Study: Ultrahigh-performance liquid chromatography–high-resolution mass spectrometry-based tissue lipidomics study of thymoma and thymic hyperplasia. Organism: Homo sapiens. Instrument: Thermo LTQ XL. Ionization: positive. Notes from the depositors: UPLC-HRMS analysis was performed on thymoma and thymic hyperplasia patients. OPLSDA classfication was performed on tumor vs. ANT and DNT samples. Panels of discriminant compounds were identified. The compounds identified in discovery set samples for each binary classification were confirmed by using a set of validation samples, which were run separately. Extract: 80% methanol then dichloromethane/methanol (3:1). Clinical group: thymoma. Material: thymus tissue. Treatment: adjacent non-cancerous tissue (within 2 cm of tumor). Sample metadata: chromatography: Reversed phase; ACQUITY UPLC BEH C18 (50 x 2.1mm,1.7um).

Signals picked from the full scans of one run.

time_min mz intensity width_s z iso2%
16.16 828.826 7.8e3 9 - -
16.18 884.750 6.8e3 27 - -
16.19 846.730 4.5e4 6 - -
16.19 869.696 2.9e4 6 1 18
16.19 158.964 8.5e3 18 - -
16.19 429.335 7.9e3 6 - -
16.19 920.797 7.3e3 6 - -
16.19 885.670 6.2e3 6 1 -
16.22 802.762 1.0e4 7 1 -
16.22 856.720 7.8e3 19 - -
16.26 815.698 7.5e3 17 - -
16.26 857.739 7.3e3 8 - -
16.26 857.814 6.5e3 10 1 -
16.27 804.705 5.6e4 13 1 -
16.27 130.158 2.5e4 93 - -
16.27 882.752 1.2e4 7 1 -
16.27 910.783 8.3e3 7 1 -
16.27 885.774 6.4e3 8 - -
16.29 948.799 7.8e4 7 1 26
16.29 974.812 1.8e4 6 1 28
16.29 925.721 6.6e3 6 1 -
16.31 740.674 7.9e4 10 1 7
16.31 832.736 3.2e4 7 - -
16.31 104.106 2.7e4 95 - -
16.31 856.736 1.3e4 9 - -
16.31 102.309 1.2e4 4 - -
16.32 771.646 6.8e3 10 - -
16.34 823.675 1.2e4 8 1 -
16.34 797.659 9.2e3 8 1 -
16.36 849.691 2.7e4 7 1 19
16.36 724.679 7.1e3 19 - -
16.37 830.841 1.2e4 11 1 -
16.37 865.666 1.1e4 6 1 -
16.37 196.750 1.0e4 10 - -
16.39 871.790 1.0e4 9 - -
16.41 896.880 1.4e4 5 1 -
16.41 896.652 1.1e4 5 1 -
16.41 896.671 1.0e4 7 1 -
16.41 896.636 6.2e3 8 3 -
16.42 102.869 7.7e4 8 - -
16.42 785.784 7.0e4 8 1 15
16.42 1068.345 3.3e4 8 1 88
16.42 897.742 2.8e4 5 1 17
16.42 794.706 1.8e4 7 - -
16.42 102.980 1.7e4 5 - -
16.42 892.794 1.1e4 16 1 -
16.42 224.195 1.1e4 7 2 -
16.42 1097.375 8.4e3 8 1 50
16.42 940.792 7.0e3 12 1 -
16.42 318.299 6.5e3 71 - -
16.44 901.722 8.7e4 9 1 15
16.44 875.707 4.2e4 10 1 25
16.44 917.695 4.0e4 9 1 19
16.44 912.783 6.9e3 8 - -
16.44 938.812 6.6e3 5 1 -
16.44 980.859 6.2e3 7 1 -
16.45 946.782 8.7e4 7 1 14
16.45 754.690 6.6e4 12 - -
16.45 974.814 2.4e4 7 1 -
16.45 891.681 2.2e4 10 1 15
16.45 953.835 1.6e4 7 1 -
16.45 938.790 7.4e3 5 - -
16.45 429.329 7.2e3 6 - -
16.45 756.696 6.5e3 11 - -
16.45 218.138 6.3e3 22 - -
16.45 460.267 6.3e3 90 - -
16.47 811.800 5.0e4 10 1 14
16.47 856.857 1.3e4 11 1 -
16.48 660.638 6.2e3 9 - -
16.52 755.693 2.4e4 13 - -
16.52 804.777 1.2e4 6 1 -
16.53 785.660 7.0e3 8 1 -
16.53 116.081 6.4e3 13 - -
16.55 886.784 7.1e4 6 1 13
16.55 976.829 6.5e4 6 1 20
16.55 102.128 1.1e4 7 - -
16.55 925.777 6.5e3 11 - -
16.57 116.143 6.5e4 133 - -
16.57 912.798 4.4e4 6 1 20
16.57 885.845 1.3e4 6 1 -
16.57 105.424 1.1e4 4 - -
16.57 811.676 7.4e3 10 1 -
16.57 198.637 7.0e3 8 - -
16.57 852.800 6.4e3 12 1 -
16.58 105.648 1.7e4 5 - -
16.58 927.737 1.6e4 7 1 22
16.58 943.711 8.2e3 6 1 -
16.58 911.787 6.9e3 7 - -
16.60 102.533 5.5e4 7 - -
16.60 102.645 3.2e4 5 - -
16.60 280.162 2.6e4 93 - -
16.61 1142.362 2.0e4 6 1 107
16.63 1172.395 8.0e3 5 - -
16.63 799.677 7.7e3 8 1 -
16.65 851.708 3.2e4 6 1 -
16.65 825.692 1.2e4 16 1 -
16.65 867.683 1.2e4 9 1 -
16.66 846.828 8.9e3 8 - -
16.66 360.361 7.3e3 86 - -
16.68 899.733 4.0e4 8 1 -
16.68 898.875 3.3e4 8 1 40
16.68 873.862 2.0e4 8 - -
16.68 847.711 1.3e4 4 - -
16.68 211.691 8.4e3 6 - -
16.69 872.718 6.9e4 6 1 21
16.69 873.804 6.2e4 6 1 -
16.69 872.829 5.5e4 9 - -
16.69 899.850 3.2e4 6 1 -
16.69 872.886 2.6e4 10 1 -
16.69 872.666 2.5e4 9 1 -
16.69 872.677 2.0e4 9 1 -
16.69 916.793 1.1e4 10 - -
16.69 873.030 1.1e4 6 2 -
16.69 910.782 9.2e3 16 - -
16.69 927.851 9.2e3 8 - -
16.69 873.518 6.2e3 6 - -
16.71 196.750 4.3e4 4 - -
16.71 900.767 4.0e4 7 - -
16.71 224.699 2.8e4 7 2 -
16.71 198.643 2.3e4 10 - -
16.71 872.564 1.8e4 4 3 -
16.71 224.949 1.7e4 6 - -
16.71 770.713 1.6e4 13 - -
16.71 905.743 1.6e4 10 - -
16.71 872.974 1.5e4 4 - -
16.71 899.015 1.4e4 4 - -
16.71 872.519 1.3e4 4 3 -
16.71 899.030 1.3e4 7 - -
16.71 883.765 1.2e4 5 - -
16.71 221.411 1.2e4 7 - -
16.71 899.950 1.0e4 6 - -
16.71 221.534 9.1e3 5 - -
16.71 198.656 7.2e3 9 - -
16.71 102.126 6.8e3 16 - -
16.72 103.092 7.5e4 9 - -
16.72 919.710 4.8e4 8 1 27
16.72 893.697 4.1e4 9 1 20
16.72 196.753 4.0e4 11 - -
16.72 218.195 3.2e4 7 2 -
16.72 283.741 3.1e4 7 - -
16.72 823.742 2.0e4 7 - -
16.72 955.848 1.9e4 9 1 -
16.72 881.756 1.8e4 5 - -
16.72 218.446 1.8e4 7 - -
16.72 913.792 1.7e4 6 - -
16.72 855.744 1.7e4 6 1 -
16.72 950.793 1.7e4 6 - -
16.72 198.639 1.4e4 8 - -
16.72 939.808 1.3e4 6 1 37
16.72 618.221 1.3e4 9 - -
16.72 873.046 1.3e4 4 - -
16.72 982.876 1.2e4 7 1 -
16.72 787.799 1.0e4 5 - -
16.72 196.832 9.9e3 9 - -
16.72 873.622 9.9e3 5 - -
16.72 873.103 9.9e3 4 - -
16.72 196.672 9.8e3 7 - -
16.72 218.320 7.0e3 5 - -
16.74 273.493 2.8e4 9 - -
16.74 198.646 2.0e4 7 - -
16.74 429.321 1.8e4 8 - -
16.74 794.565 1.7e4 8 - -
16.74 898.614 1.5e4 5 3 -
16.74 942.809 1.4e4 8 - -
16.74 965.968 1.4e4 8 - -
16.74 238.094 1.1e4 7 - -
16.74 315.421 9.7e3 8 - -
16.74 241.495 9.4e3 6 - -
16.74 112.075 9.4e3 9 - -
16.74 190.811 8.5e3 6 - -
16.74 599.467 7.5e3 4 - -
16.74 915.791 6.6e3 10 - -
16.75 813.815 8.1e4 8 1 16
16.75 904.740 5.8e4 10 - -
16.75 901.762 1.0e4 4 - -
16.75 113.070 9.4e3 25 - -
16.75 873.012 8.4e3 8 - -
16.75 100.313 7.4e3 5 - -
16.77 839.830 8.7e3 6 - -
16.77 734.736 6.1e3 6 - -
16.78 810.739 2.4e4 5 - -
16.78 378.999 6.6e3 9 - -
16.80 976.828 1.4e4 11 1 -
16.80 858.873 1.2e4 7 1 -
16.83 436.341 3.5e4 11 - -
16.83 105.648 2.2e4 5 - -
16.83 158.081 7.7e3 13 - -
16.83 141.113 6.7e3 11 - -
16.85 978.845 6.5e4 8 1 24
16.85 102.757 6.4e4 12 - -
16.85 102.869 3.7e4 10 - -
16.85 940.830 1.4e4 16 1 -
16.85 865.722 1.1e4 7 1 -
16.85 105.759 8.2e3 5 - -
16.85 927.794 7.4e3 6 - -
16.85 708.508 7.3e3 12 1 -
16.85 955.767 7.3e3 6 - -
16.86 912.798 4.4e4 7 1 -
16.86 929.753 1.5e4 12 1 -
16.86 105.871 1.1e4 7 - -
